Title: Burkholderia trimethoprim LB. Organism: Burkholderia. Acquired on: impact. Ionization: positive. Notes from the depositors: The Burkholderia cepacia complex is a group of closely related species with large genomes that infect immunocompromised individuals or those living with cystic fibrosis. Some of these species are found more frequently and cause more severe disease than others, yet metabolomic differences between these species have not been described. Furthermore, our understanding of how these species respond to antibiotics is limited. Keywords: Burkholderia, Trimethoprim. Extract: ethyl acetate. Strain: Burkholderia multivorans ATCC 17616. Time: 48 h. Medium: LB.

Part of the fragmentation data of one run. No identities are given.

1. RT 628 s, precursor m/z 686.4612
107.085 43
119.085 999
120.088 98
135.079 245
226.253 220
227.257 41
272.257 122
281.139 92
415.211 404
416.214 115

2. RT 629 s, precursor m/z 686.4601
107.085 49
119.085 999
120.088 92
135.080 305
226.252 235
272.258 113
281.137 89
415.211 429
416.215 121

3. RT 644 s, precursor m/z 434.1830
119.085 390
144.024 262
166.037 999
233.074 545
300.112 569
367.147 414

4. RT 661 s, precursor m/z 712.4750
119.084 999
120.088 96
135.079 282
252.268 243
281.138 87
298.274 198
299.277 41
415.212 335
416.214 96

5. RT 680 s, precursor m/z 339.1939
81.069 553
95.084 570
120.082 839
155.144 987
166.085 948
210.116 999
228.126 794
262.126 507

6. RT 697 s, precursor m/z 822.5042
83.048 77
119.084 365
215.045 85
333.125 89
393.146 601
394.149 123
433.177 149
511.224 999
512.227 319
822.505 125

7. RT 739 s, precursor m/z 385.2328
70.064 54
336.324 54
365.351 151
366.354 61
383.362 156
385.233 999

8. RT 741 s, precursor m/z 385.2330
70.065 73
88.075 51
365.351 163
366.352 71
383.362 188
385.234 999

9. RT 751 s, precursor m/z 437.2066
195.013 242
204.980 201
235.063 182
261.043 324
279.053 349
279.106 191
297.063 314
298.131 259
307.137 688
437.207 999

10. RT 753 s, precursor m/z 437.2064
195.012 238
204.979 166
222.991 141
261.042 304
279.053 281
279.106 213
297.064 262
298.132 344
307.137 713
437.208 999

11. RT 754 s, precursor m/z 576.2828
251.074 44
301.140 999
302.143 98
437.207 201
437.709 106

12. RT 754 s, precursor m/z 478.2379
149.022 108
190.000 99
199.007 108
208.012 299
279.051 143
339.164 830
339.665 240
348.169 999
348.670 358
478.239 207
